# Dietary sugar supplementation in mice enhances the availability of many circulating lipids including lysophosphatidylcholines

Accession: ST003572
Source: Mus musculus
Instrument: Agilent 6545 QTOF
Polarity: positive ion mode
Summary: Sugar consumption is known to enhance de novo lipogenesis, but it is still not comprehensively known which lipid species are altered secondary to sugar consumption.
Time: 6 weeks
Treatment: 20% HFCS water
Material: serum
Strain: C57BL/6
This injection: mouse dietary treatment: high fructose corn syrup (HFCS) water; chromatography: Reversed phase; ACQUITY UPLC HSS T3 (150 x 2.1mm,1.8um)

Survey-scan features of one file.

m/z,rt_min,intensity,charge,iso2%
557.4,8.93,1.1e3,-,-
1122.7,8.93,3.1e2,-,-
557.9,8.94,7.0e2,-,-
458.4,8.94,5.2e2,-,-
370.4,8.94,3.8e2,-,-
660.5,8.94,3.3e2,-,-
1166.7,8.97,3.4e2,-,-
748.8,8.98,7.1e2,-,-
597.4,9.02,5.2e2,-,-
535.4,9.04,9.8e2,-,-
529.4,9.04,4.7e2,-,-
574.4,9.05,8.7e2,1,-
535.9,9.06,6.6e2,-,-
660.8,9.06,5.0e2,-,-
513.4,9.13,1.1e3,-,-
572.4,9.14,3.5e2,-,-
1008.7,9.15,3.4e2,-,-
484.4,9.15,3.2e2,-,-
513.9,9.17,5.0e2,-,-
1012.7,9.18,4.2e2,-,-
491.4,9.24,7.8e2,-,-
964.7,9.24,4.6e2,-,-
678.5,9.25,9.9e2,1,-
836.8,9.25,4.2e2,-,-
908.6,9.27,3.3e2,-,-
431.2,9.28,3.8e2,-,-
660.7,9.30,3.7e2,-,-
572.4,9.32,3.5e2,-,-
748.8,9.34,6.6e2,-,-
920.7,9.35,5.7e2,-,-
257.3,9.35,4.7e2,-,-
236.9,9.36,4.3e2,-,-
616.5,9.39,3.5e2,-,-
792.8,9.40,7.3e2,-,-
236.9,9.41,3.1e2,-,-
430.4,9.42,1.3e3,1,-
430.4,9.42,1.4e3,1,-
748.8,9.42,6.3e2,-,-
431.4,9.42,4.2e2,-,-
1122.7,9.42,3.0e2,-,-
193.2,9.43,8.5e2,-,-
250.2,9.43,7.0e2,-,-
211.2,9.43,5.4e2,-,-
257.3,9.43,3.6e2,-,-
209.2,9.43,3.4e2,-,-
228.2,9.44,2.0e3,1,-
221.2,9.44,8.0e2,-,-
175.1,9.44,5.0e2,-,-
424.3,9.45,9.2e2,-,-
876.7,9.45,6.0e2,1,-
181.2,9.45,4.6e2,-,-
1012.7,9.45,4.0e2,-,-
487.4,9.46,1.2e3,1,-
244.2,9.46,6.2e2,-,-
226.2,9.46,5.6e2,-,-
554.3,9.46,5.1e2,-,-
198.2,9.47,6.3e2,-,-
266.2,9.47,4.5e2,-,-
163.1,9.47,3.6e2,-,-
540.3,9.47,1.0e3,1,-
892.5,9.47,3.5e2,-,-
453.2,9.48,7.7e2,1,-
792.8,9.51,7.1e2,-,-
660.5,9.51,3.5e2,-,-
434.8,9.51,4.3e2,-,-
725.5,9.54,3.2e2,-,-
423.3,9.55,3.4e2,-,-
236.9,9.55,3.4e2,-,-
832.6,9.56,5.4e2,-,-
738.5,9.56,4.4e2,-,-
572.4,9.56,3.2e2,-,-
724.4,9.56,6.7e2,-,-
682.8,9.56,3.5e2,-,-
748.8,9.57,5.9e2,-,-
704.5,9.57,4.0e2,-,-
1144.7,9.59,3.2e2,-,-
832.6,9.60,5.6e2,1,-
748.8,9.61,5.3e2,-,-
214.9,9.66,3.3e2,-,-
1144.7,9.67,3.2e2,-,-
748.8,9.68,4.7e2,-,-
453.3,9.69,3.6e2,-,-
788.6,9.71,6.9e2,1,-
892.5,9.71,3.2e2,-,-
760.5,9.71,4.2e2,-,-
660.5,9.71,4.0e2,-,-
572.4,9.71,3.6e2,-,-
792.8,9.72,6.8e2,-,-
448.4,9.72,6.2e2,-,-
703.5,9.72,3.9e2,-,-
681.5,9.72,3.8e2,-,-
726.8,9.72,3.5e2,-,-
540.3,9.75,7.1e2,-,-
453.2,9.75,4.1e2,-,-
554.3,9.75,3.6e2,-,-
1012.7,9.75,3.4e2,-,-
704.5,9.75,3.3e2,-,-
748.8,9.76,5.8e2,-,-
610.8,9.76,3.1e2,-,-
738.4,9.77,1.1e3,-,-
236.9,9.77,3.1e2,-,-
724.4,9.78,1.5e3,1,-
654.3,9.78,1.4e3,1,-
659.3,9.78,6.1e2,-,-
637.4,9.79,4.3e2,-,-
739.4,9.80,4.7e2,-,-
660.0,9.80,4.4e2,-,-
725.5,9.81,3.6e2,-,-
412.9,9.82,3.8e2,-,-
484.4,9.82,3.4e2,-,-
748.8,9.85,5.1e2,-,-
744.6,9.85,6.6e2,-,-
740.4,9.86,3.0e2,-,-
638.0,9.88,3.0e2,-,-
716.4,9.90,3.7e2,-,-
236.9,9.90,3.5e2,-,-
660.0,9.90,3.4e2,-,-
858.7,9.94,3.1e2,-,-
748.8,9.95,5.1e2,-,-
1166.7,9.95,3.4e2,-,-
214.9,9.96,3.4e2,-,-
224.9,9.97,3.5e2,-,-
298.3,9.98,4.4e2,-,-
848.5,9.98,3.8e2,-,-
638.0,9.98,3.4e2,-,-
700.6,9.99,5.1e2,1,-
704.5,9.99,3.9e2,-,-
792.8,10.00,7.3e2,-,-
637.5,10.00,4.5e2,-,-
434.8,10.02,3.5e2,-,-
748.8,10.04,5.4e2,-,-
1144.7,10.05,3.0e2,-,-
632.8,10.05,3.3e2,-,-
792.8,10.06,7.2e2,-,-
681.5,10.06,4.8e2,1,-
572.4,10.08,4.3e2,-,-
571.4,10.09,3.8e2,-,-
791.6,10.10,4.2e2,-,-
440.4,10.10,3.5e2,-,-
892.5,10.11,4.4e2,-,-
748.8,10.12,5.8e2,-,-
656.5,10.12,5.7e2,-,-
634.4,10.14,3.3e2,-,-
409.3,10.15,4.7e2,-,-
703.5,10.15,3.5e2,-,-
430.4,10.15,9.8e2,-,-
431.3,10.16,5.8e2,-,-
280.3,10.17,1.8e3,-,-
528.4,10.17,3.7e2,-,-
594.8,10.19,1.7e3,-,-
301.2,10.19,7.6e2,-,-
458.4,10.19,7.4e2,-,-
236.9,10.19,5.7e2,-,-
456.8,10.19,5.2e2,-,-
770.0,10.19,4.7e2,-,-
792.8,10.19,1.0e3,-,-
968.8,10.19,7.4e2,-,-
769.5,10.19,5.1e2,-,-
1166.7,10.19,4.2e2,-,-
196.9,10.19,3.5e2,-,-
390.9,10.19,3.1e2,-,-
616.8,10.20,1.4e3,-,-
214.9,10.20,6.3e2,-,-
434.8,10.20,5.2e2,-,-
279.2,10.20,5.1e2,-,-
412.9,10.20,4.8e2,-,-
326.3,10.20,4.0e2,-,-
588.8,10.20,3.8e2,-,-
808.8,10.20,3.3e2,-,-
295.2,10.20,3.1e2,-,-
672.4,10.20,3.0e2,-,-
770.8,10.21,1.1e3,-,-
262.3,10.21,8.1e2,-,-
748.8,10.21,7.8e2,-,-
302.2,10.21,5.9e2,-,-
726.8,10.21,4.8e2,-,-
224.9,10.21,4.2e2,-,-
362.3,10.21,3.4e2,-,-
408.3,10.22,1.1e3,-,-
257.3,10.22,6.4e2,-,-
265.3,10.22,6.2e2,-,-
990.7,10.22,6.2e2,-,-
278.2,10.22,6.0e2,-,-
1144.7,10.22,5.8e2,-,-
250.2,10.22,3.6e2,-,-
338.3,10.22,3.3e2,-,-
198.2,10.22,3.1e2,-,-
786.8,10.22,3.0e2,-,-
306.3,10.23,8.5e2,-,-
305.3,10.23,8.0e2,-,-
814.8,10.23,6.1e2,-,-
924.8,10.23,5.0e2,-,-
228.2,10.23,4.2e2,-,-
632.8,10.23,4.0e2,-,-
610.8,10.24,4.3e2,-,-
1122.7,10.24,3.9e2,-,-
858.7,10.24,3.4e2,-,-
681.5,10.24,3.4e2,-,-
266.2,10.24,3.3e2,-,-
748.0,10.25,9.2e2,1,-
747.5,10.25,7.7e2,-,-
1012.7,10.25,3.9e2,-,-
281.3,10.25,3.8e2,-,-
523.3,10.26,5.8e2,-,-
612.5,10.29,3.1e2,-,-
848.5,10.33,3.7e2,-,-
414.4,10.33,3.2e2,-,-
725.5,10.34,1.3e3,1,-
726.0,10.34,1.2e3,-,-
1034.7,10.35,3.1e2,-,-
484.4,10.36,3.2e2,-,-
473.4,10.38,3.7e2,-,-
458.4,10.39,1.1e3,-,-
459.4,10.41,5.1e2,-,-
638.0,10.42,4.4e2,-,-
703.5,10.43,1.3e3,1,-
704.0,10.44,1.2e3,-,-
236.9,10.46,3.4e2,-,-
568.5,10.48,3.3e2,-,-
748.8,10.49,5.0e2,-,-
1144.7,10.52,3.7e2,-,-
527.4,10.52,3.2e2,-,-
682.0,10.53,1.3e3,-,-
610.8,10.53,3.0e2,-,-
682.5,10.53,6.5e2,-,-
748.7,10.55,4.3e2,-,-
591.6,10.57,4.4e2,-,-
632.8,10.58,3.3e2,-,-
311.3,10.58,1.6e3,-,-
848.5,10.58,4.1e2,-,-
704.0,10.58,3.3e2,-,-
456.8,10.61,3.2e2,-,-
660.0,10.62,1.6e3,-,-
990.7,10.62,4.1e2,-,-
224.9,10.62,3.8e2,-,-
748.8,10.63,4.7e2,-,-
214.9,10.63,3.7e2,-,-
716.4,10.63,3.5e2,-,-
527.4,10.64,3.5e2,-,-
1428.7,10.66,3.1e2,-,-
423.3,10.68,7.3e2,-,-
383.4,10.68,6.8e2,-,-
456.8,10.69,3.3e2,-,-
638.0,10.70,1.7e3,-,-
458.4,10.71,3.6e2,-,-
748.8,10.73,4.8e2,-,-
638.5,10.73,6.7e2,-,-
505.4,10.74,4.5e2,-,-
412.9,10.75,3.8e2,-,-
848.5,10.75,3.5e2,-,-
858.7,10.78,3.8e2,-,-
792.8,10.79,6.5e2,-,-
616.0,10.80,1.8e3,-,-
632.8,10.80,3.2e2,-,-
484.4,10.82,4.0e2,-,-
593.9,10.87,1.7e3,-,-
1168.9,10.89,4.2e2,-,-
748.8,10.91,4.9e2,-,-
703.5,10.92,4.0e2,-,-
682.8,10.92,3.9e2,-,-
704.5,10.92,3.6e2,-,-
1012.7,10.93,3.6e2,-,-
632.8,10.93,3.4e2,-,-
858.7,10.95,3.6e2,-,-
748.8,10.96,4.3e2,-,-
804.5,10.99,4.2e2,-,-
571.9,11.00,1.5e3,-,-
1124.8,11.00,5.3e2,1,-
654.8,11.02,3.1e2,-,-
484.4,11.02,3.3e2,-,-
748.8,11.03,4.0e2,-,-
892.5,11.03,3.8e2,-,-
412.9,11.03,3.4e2,-,-
214.9,11.05,3.4e2,-,-
880.7,11.05,3.3e2,-,-
236.9,11.08,4.2e2,-,-
540.9,11.09,3.2e2,-,-
549.9,11.10,1.4e3,-,-
1080.8,11.10,6.5e2,1,-
748.8,11.11,4.3e2,-,-
660.0,11.12,4.2e2,-,-
412.5,11.12,3.9e2,-,-
858.7,11.12,3.3e2,-,-
616.0,11.12,4.3e2,-,-
681.5,11.12,3.3e2,-,-
904.7,11.12,3.0e2,-,-
848.5,11.14,3.9e2,-,-
716.4,11.15,3.5e2,-,-
484.4,11.16,3.2e2,-,-
628.2,11.17,8.0e2,1,-
632.8,11.17,3.2e2,-,-
527.9,11.18,1.1e3,-,-
1036.8,11.18,7.5e2,1,-
582.5,11.19,3.0e2,-,-
723.6,11.21,4.8e2,-,-
748.8,11.21,3.1e2,-,-
362.3,11.22,4.7e2,-,-
236.9,11.22,3.6e2,-,-
682.0,11.23,4.1e2,-,-
401.3,11.24,4.7e2,-,-
748.8,11.24,4.0e2,-,-
440.5,11.24,3.7e2,-,-
368.4,11.25,6.6e2,-,-
412.9,11.27,3.7e2,-,-
440.4,11.27,3.6e2,-,-
858.7,11.28,3.3e2,-,-
340.4,11.29,7.1e2,-,-
505.4,11.30,1.7e3,1,-
748.8,11.30,4.9e2,-,-
992.7,11.31,1.1e3,-,-
505.9,11.31,9.2e2,-,-
434.8,11.31,3.9e2,-,-
704.5,11.31,3.2e2,-,-
892.5,11.31,3.1e2,-,-
638.0,11.32,3.1e2,-,-
440.5,11.33,6.3e2,-,-
993.8,11.33,5.6e2,-,-
440.5,11.36,8.2e2,-,-
660.8,11.36,5.9e2,-,-
836.8,11.36,4.9e2,-,-
748.8,11.36,3.8e2,-,-
483.4,11.42,1.2e3,-,-
948.7,11.43,1.5e3,1,-
772.6,11.43,3.2e2,-,-
483.9,11.44,6.8e2,-,-
336.3,11.45,6.1e2,-,-
792.8,11.45,5.1e2,-,-
716.4,11.45,3.3e2,-,-
236.9,11.45,3.1e2,-,-
484.4,11.46,5.2e2,-,-
441.5,11.46,4.4e2,-,-
760.5,11.46,3.9e2,-,-
440.5,11.48,1.0e3,-,-
848.5,11.48,3.9e2,-,-
804.5,11.49,4.0e2,-,-
635.5,11.50,5.1e2,-,-
224.9,11.50,4.1e2,-,-
412.9,11.51,4.1e2,-,-
439.3,11.51,3.7e2,-,-
461.4,11.51,5.0e2,-,-
456.4,11.52,3.9e2,-,-
593.9,11.52,3.9e2,-,-
672.4,11.52,3.7e2,-,-
549.9,11.52,3.5e2,-,-
540.5,11.53,5.9e2,-,-
461.9,11.53,4.4e2,-,-
526.4,11.54,1.0e3,1,-
461.4,11.54,9.1e2,-,-
792.8,11.54,5.3e2,-,-
816.6,11.55,3.6e2,-,-
892.5,11.55,3.6e2,-,-
946.8,11.55,3.0e2,-,-
904.7,11.55,1.5e3,1,-
990.7,11.55,4.0e2,-,-
772.6,11.55,3.6e2,-,-
458.4,11.57,1.8e3,1,-
391.3,11.58,1.6e3,1,-
659.5,11.58,3.7e2,-,-
414.3,11.60,6.7e2,-,-
429.2,11.60,4.9e2,-,-
748.8,11.60,4.0e2,-,-
492.4,11.61,8.0e2,-,-
858.7,11.61,3.6e2,-,-
792.8,11.62,5.8e2,-,-
549.4,11.62,5.1e2,-,-
880.7,11.63,3.5e2,-,-
412.9,11.63,3.1e2,-,-
637.5,11.65,3.4e2,-,-
748.7,11.65,3.5e2,-,-
632.8,11.66,3.6e2,-,-
860.7,11.67,1.7e3,1,-
440.5,11.68,4.7e2,-,-
505.4,11.68,3.5e2,-,-
324.3,11.71,3.5e2,-,-
858.7,11.72,3.4e2,-,-
440.4,11.73,4.4e2,-,-
892.5,11.73,4.2e2,-,-
748.8,11.74,4.0e2,-,-
772.6,11.75,3.2e2,-,-
283.3,11.77,9.9e2,-,-
904.7,11.81,4.1e2,-,-
816.6,11.82,1.6e3,1,19
536.4,11.82,4.6e2,-,-
615.5,11.83,4.0e2,-,-
664.5,11.83,3.4e2,-,-
472.4,11.84,6.3e2,-,-
388.3,11.84,4.6e2,-,-
259.2,11.84,4.5e2,-,-
409.3,11.85,6.1e2,-,-
473.4,11.85,3.4e2,-,-
286.9,11.85,3.3e2,-,-
632.8,11.85,3.2e2,-,-
336.3,11.86,5.6e2,-,-
792.8,11.87,4.1e2,-,-
571.4,11.88,4.2e2,-,-
224.9,11.89,3.9e2,-,-
505.4,11.90,3.6e2,-,-
748.8,11.91,4.0e2,-,-
858.7,11.92,4.2e2,-,-
572.4,11.93,4.0e2,-,-
